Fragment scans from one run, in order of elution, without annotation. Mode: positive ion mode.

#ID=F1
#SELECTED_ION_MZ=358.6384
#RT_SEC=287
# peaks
70.0661  18
98.9760  15
116.9866  7
285.0588  15
298.1078  8
299.0703  10
303.0693  12
312.1170  9
313.1078  8
317.0818  100
321.1218  8
327.0689  8
335.0924  44
336.1275  8

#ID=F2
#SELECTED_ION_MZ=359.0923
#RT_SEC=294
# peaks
70.0660  13
72.0816  5
98.9761  15
116.9865  6
129.1027  5
285.0585  17
299.0701  8
303.0693  17
313.1077  9
317.0817  100
327.0685  8
335.0922  44
345.0798  6
359.0921  28

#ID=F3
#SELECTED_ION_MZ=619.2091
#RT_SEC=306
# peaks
70.0660  4
110.0718  13
190.1828  4
244.1296  12
261.0875  5
299.0706  14
317.0817  100
329.8745  3
335.0919  44
341.1821  5
359.0922  99
377.1024  27
435.3405  4
559.1848  4

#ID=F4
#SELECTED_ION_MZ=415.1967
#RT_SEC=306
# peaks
70.0660  35
76.0402  7
91.0549  5
119.0498  8
136.0762  100
157.0974  5
227.1147  23
239.1033  6
244.1413  12
354.6761  4
363.6830  4
407.2060  5

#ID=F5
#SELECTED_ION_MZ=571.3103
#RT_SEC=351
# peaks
70.0660  44
72.0817  11
86.0972  4
133.0612  8
197.1290  5
213.0876  10
215.1396  22
225.1239  3
230.1142  100
243.1345  12
329.1826  3

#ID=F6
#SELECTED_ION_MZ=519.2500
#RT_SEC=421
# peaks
70.0659  15
72.0816  3
84.0815  3
86.0972  3
98.9760  60
116.9864  27
285.1130  11
309.1124  20
327.1234  100
345.1344  17

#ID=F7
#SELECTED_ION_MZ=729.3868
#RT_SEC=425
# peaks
70.0660  5
98.9761  26
116.9866  9
309.1126  18
327.1236  100
345.1342  22
519.2498  14

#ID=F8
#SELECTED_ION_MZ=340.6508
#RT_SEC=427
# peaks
55.0552  5
70.0660  10
72.0816  55
98.9760  64
116.9864  33
134.9969  8
268.1136  12
285.1127  10
291.1163  17
303.1236  4
309.1125  18
327.1234  100
337.1556  5
340.6508  9

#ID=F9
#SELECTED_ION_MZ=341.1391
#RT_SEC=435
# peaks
56.9657  4
70.0660  14
72.0816  8
84.0815  4
98.9760  100
116.9865  37
129.1026  3
134.9970  10
244.1299  3
285.1128  8
303.1236  5
309.1121  11
327.1235  62

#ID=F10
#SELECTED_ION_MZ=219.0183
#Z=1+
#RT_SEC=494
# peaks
90.1224  4
95.0500  23
95.9684  5
98.9760  100
116.9865  60
120.0814  18
134.9971  8
141.0009  10
162.9244  4
163.0758  7
177.0917  54
190.9967  5
191.1076  5
205.0127  32

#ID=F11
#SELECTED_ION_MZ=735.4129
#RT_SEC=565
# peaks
70.0661  100
71.0694  9
86.0972  16
98.0608  4
126.0553  4
183.1496  7
199.1082  5
268.1662  5
278.1500  4
296.1606  8
316.1876  4
396.2328  5
413.2406  33
414.2441  32

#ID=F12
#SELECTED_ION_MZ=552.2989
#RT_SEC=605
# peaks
70.0660  100
86.0971  27
183.1497  29
211.1447  30
229.1552  68
230.1140  5
324.2288  8
342.2391  4

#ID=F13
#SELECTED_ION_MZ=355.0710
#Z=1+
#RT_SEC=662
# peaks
56.9657  5
70.0662  3
73.0476  27
91.0581  29
103.0760  4
268.9790  3
285.0103  29
295.0969  13
313.1077  100
331.1183  45
355.0712  27

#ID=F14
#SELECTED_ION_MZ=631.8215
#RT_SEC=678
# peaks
70.0660  100
72.0817  6
133.0613  7
155.0820  8
183.1497  18
213.0874  9
217.1343  8
230.1141  90
231.1172  5
245.1291  5
252.1354  5
305.1506  6
337.2242  11
365.2197  11

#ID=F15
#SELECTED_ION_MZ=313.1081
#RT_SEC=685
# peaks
56.9658  10
57.0708  8
91.0549  10
98.9760  5
120.0818  6
137.1503  5
149.0233  5
218.1062  6
225.0436  9
233.8257  5
251.1630  5
295.0983  5
299.0629  9
313.1080  100

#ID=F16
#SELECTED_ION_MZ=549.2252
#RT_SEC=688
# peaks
56.9658  5
70.0660  59
72.0816  6
86.0973  9
120.0811  5
197.1289  6
229.1546  5
295.0968  9
313.1078  100
331.1183  45
549.2239  7

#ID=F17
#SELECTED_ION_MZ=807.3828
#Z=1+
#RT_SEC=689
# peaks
70.0660  28
72.0816  3
86.0972  3
295.0966  12
313.1076  100
331.1184  54
407.1246  3
432.4163  3
438.9936  3
551.2401  53

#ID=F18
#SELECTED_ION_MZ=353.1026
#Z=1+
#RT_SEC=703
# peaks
56.9657  67
57.0708  19
70.0661  10
97.9920  9
98.9759  19
184.9876  9
202.9985  19
219.0913  12
237.1019  5
242.1068  11
311.0922  31
329.1027  100
347.1132  34
353.1016  23

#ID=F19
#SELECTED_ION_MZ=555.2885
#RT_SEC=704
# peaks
70.0660  40
72.0816  26
120.0813  100
121.0845  6
199.1082  7
217.1336  9
219.1496  13
223.1081  14
227.1028  14
245.1292  7
247.1442  6
326.1717  6

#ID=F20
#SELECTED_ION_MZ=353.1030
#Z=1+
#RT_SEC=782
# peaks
56.9657  67
57.0708  15
97.9920  10
98.9759  17
123.9710  10
184.9875  19
202.9980  22
219.0907  10
242.1070  14
260.1173  16
311.0918  38
329.1025  100
347.1135  39
353.1029  19

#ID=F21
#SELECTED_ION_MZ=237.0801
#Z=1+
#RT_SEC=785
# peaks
57.0708  2
73.0476  5
91.0580  4
107.0529  1
111.0446  3
153.0547  2
181.1228  1
191.1069  2
195.1019  2
207.0318  1
209.1178  12
223.0641  25
225.0416  1
237.0798  100

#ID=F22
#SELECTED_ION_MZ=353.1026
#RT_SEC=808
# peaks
56.9656  16
74.0306  4
98.9759  15
102.9555  4
195.8922  4
218.9920  4
237.1118  5
242.1065  9
247.1709  4
260.9232  4
270.1795  4
293.0825  4
311.0916  52
329.1027  100

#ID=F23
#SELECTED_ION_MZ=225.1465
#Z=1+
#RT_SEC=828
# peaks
57.0708  11
90.9961  9
98.8612  11
124.8797  9
136.9083  11
196.0926  9
197.1288  17
207.0557  52
221.8681  10
225.1483  100

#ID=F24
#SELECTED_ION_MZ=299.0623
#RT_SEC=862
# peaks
53.9384  4
57.0709  4
58.9623  3
73.0477  6
84.9266  4
97.9841  5
126.0998  4
265.0800  4
268.9962  6
281.0518  5
283.0316  8
283.0486  6
285.0275  43
299.0621  100

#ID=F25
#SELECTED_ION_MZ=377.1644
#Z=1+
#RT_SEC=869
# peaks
317.1422  11
335.1537  100
353.1645  16
377.1638  3

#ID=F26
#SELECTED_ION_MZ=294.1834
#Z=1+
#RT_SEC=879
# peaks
205.0864  3
219.1025  4
261.1492  91
276.1726  100
294.1831  47

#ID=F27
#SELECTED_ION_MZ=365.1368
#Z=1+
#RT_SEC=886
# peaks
52.8955  3
87.1206  3
113.9938  4
136.9221  4
154.9327  16
172.9433  14
190.9536  7
205.0719  4
247.1593  4
318.2951  3
351.1529  5
365.1365  100

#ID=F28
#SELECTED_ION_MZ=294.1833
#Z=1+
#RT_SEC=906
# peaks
219.1025  5
233.1178  4
261.1492  91
276.1725  100
294.1833  44

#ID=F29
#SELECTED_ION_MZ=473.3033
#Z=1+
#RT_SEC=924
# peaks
206.0462  83
268.2643  100
335.3037  24
473.3035  68

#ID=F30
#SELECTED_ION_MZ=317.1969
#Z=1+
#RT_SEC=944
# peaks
135.0294  3
151.0245  10
153.0038  3
153.0402  12
167.0195  18
169.0352  21
171.0144  5
185.0301  26
217.1077  6
233.1027  5
235.1186  54
251.1134  10
299.1860  16
317.1970  100

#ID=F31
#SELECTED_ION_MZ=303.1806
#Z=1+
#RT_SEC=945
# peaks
137.0090  7
153.0038  35
153.0403  4
155.0195  19
169.0353  6
171.0145  100
185.0302  9
219.0872  11
221.1029  19
237.0979  77
237.1340  6
238.0995  4
285.1707  8
303.1814  85

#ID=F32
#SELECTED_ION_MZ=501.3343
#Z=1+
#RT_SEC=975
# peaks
81.9039  3
103.0731  4
114.1236  3
142.1259  3
167.8006  4
206.0461  64
251.9069  4
296.2952  100
341.3515  4
348.0253  3
363.3352  16
366.3849  3
371.1594  3
501.3338  38

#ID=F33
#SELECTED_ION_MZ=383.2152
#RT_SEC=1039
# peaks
104.9930  22
301.2121  100

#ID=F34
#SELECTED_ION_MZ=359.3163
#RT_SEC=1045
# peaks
57.0708  100
67.0551  20
69.0708  19
71.0864  97
81.0707  42
83.0863  34
85.1019  60
95.0862  67
97.1019  32
109.1017  37
111.1174  17
123.1174  26
267.2688  19
341.3058  90

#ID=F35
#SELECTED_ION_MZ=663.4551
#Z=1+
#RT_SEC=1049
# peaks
57.0708  21
120.8499  6
146.9036  6
237.1199  6
309.2041  6
327.0778  8
383.1422  51
439.2033  69
495.2667  100
499.4646  6
551.3293  68
581.9376  6
607.3937  30
663.4551  12

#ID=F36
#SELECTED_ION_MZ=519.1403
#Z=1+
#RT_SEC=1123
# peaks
73.0477  15
91.0581  23
149.0452  28
167.0558  38
225.0432  8
239.0955  4
281.0522  15
283.0309  13
299.0622  100
344.9770  27
359.0287  9
415.0370  9

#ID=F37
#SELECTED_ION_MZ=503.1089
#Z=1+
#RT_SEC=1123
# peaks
73.0477  14
91.0581  17
149.0453  25
167.0559  35
169.0348  4
185.0298  6
237.1352  5
239.0952  11
281.0515  12
299.0625  100
344.9774  24
359.0296  13
415.0380  14
489.4175  16

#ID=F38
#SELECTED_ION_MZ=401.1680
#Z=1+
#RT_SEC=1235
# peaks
101.0259  7
114.0806  7
181.0968  7
351.1298  13
369.1409  15
387.1519  100
391.1472  13
391.1821  25

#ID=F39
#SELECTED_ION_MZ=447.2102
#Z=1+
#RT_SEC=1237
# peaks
256.9650  4
274.9759  12
292.9857  4
351.1273  6
369.1406  10
387.1520  77
405.1630  100
419.1780  4
423.1738  12

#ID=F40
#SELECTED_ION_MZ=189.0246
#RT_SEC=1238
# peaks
56.9657  6
98.9760  100
116.9865  76
133.0350  6
134.9970  29
146.9743  4
157.0350  6
175.0091  26
175.0459  5

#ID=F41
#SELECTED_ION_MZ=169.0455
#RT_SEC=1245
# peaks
70.0660  6
104.9641  5
122.9425  5
136.9545  4
137.0192  15
141.0663  3
144.9980  3
154.9651  4
155.0298  100

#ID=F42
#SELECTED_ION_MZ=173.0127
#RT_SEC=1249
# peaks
98.9759  15
112.9581  19
116.9666  9
122.9425  43
126.9381  18
130.9635  14
130.9823  20
140.9531  16
144.9979  15
148.9736  11
154.9690  14
156.9978  10
158.9636  12
159.0135  100

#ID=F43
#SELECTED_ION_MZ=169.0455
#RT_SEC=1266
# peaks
70.0660  6
104.9640  6
113.0196  3
122.9423  6
136.9540  5
137.0193  22
144.9978  13
154.9651  4
155.0299  100

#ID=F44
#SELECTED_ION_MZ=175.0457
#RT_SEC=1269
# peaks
98.9759  8
101.0089  19
116.9864  7
119.0194  94
124.9393  10
132.9586  99
133.0350  5
137.0298  21
146.9746  14
150.9691  100
156.9654  5
161.0104  8
161.0298  13
161.0411  4

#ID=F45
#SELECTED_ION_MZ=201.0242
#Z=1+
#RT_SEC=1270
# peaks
130.9822  9
144.9978  100
168.9980  16
187.0085  90

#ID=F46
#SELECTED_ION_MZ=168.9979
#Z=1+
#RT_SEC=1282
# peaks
70.0660  29
98.9759  6
100.9719  4
104.9640  5
109.0654  5
130.9823  13
132.9586  7
136.9545  12
137.0193  25
141.1026  4
144.9978  51
150.9694  8
154.9653  8
155.0299  100

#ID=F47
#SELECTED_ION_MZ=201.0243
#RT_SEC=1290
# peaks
130.9823  10
144.9979  100
168.9980  20
187.0086  93

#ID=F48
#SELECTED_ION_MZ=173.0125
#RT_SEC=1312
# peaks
98.9760  15
112.9717  3
112.9916  9
116.9668  8
116.9864  11
122.9426  5
130.9823  100
134.9969  4
144.9980  7
149.0126  3
154.9821  5
156.9977  4
159.0136  38

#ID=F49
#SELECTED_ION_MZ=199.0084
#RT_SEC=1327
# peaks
74.0972  12
98.9760  10
102.9689  29
116.9669  9
120.9793  14
130.9823  22
140.9666  14
142.9823  30
143.0026  20
158.9772  67
172.9931  15
184.9930  100
185.0133  20
199.0086  13

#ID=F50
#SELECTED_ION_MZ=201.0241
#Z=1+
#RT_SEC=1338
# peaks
86.0971  4
130.9823  9
144.9978  100
158.9773  5
164.9529  3
168.9980  21
187.0085  90

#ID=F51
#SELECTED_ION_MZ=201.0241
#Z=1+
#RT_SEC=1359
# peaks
130.9823  9
144.9978  100
168.9979  22
187.0085  91

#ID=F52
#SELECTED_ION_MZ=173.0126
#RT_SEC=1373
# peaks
98.9760  21
111.0445  4
112.9716  4
112.9915  14
116.9667  5
116.9865  11
122.9423  4
130.9822  100
134.9968  4
144.9980  7
149.0122  3
154.9819  6
156.9979  3
159.0135  40

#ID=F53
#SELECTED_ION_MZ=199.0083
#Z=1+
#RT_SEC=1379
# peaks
74.0972  7
98.9760  7
102.9689  22
120.9794  14
130.9823  18
140.9666  12
142.9823  33
143.0026  17
156.9980  7
158.9771  57
172.9931  14
184.9930  100
185.0133  17
199.0087  9

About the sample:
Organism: Pseudomonas fluorescens
MS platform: Q Exactive
Preparation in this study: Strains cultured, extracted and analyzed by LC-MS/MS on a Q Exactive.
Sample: strain: FW300-N2E3
Data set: Tiny Earth JGI strains Batch 1
MassIVE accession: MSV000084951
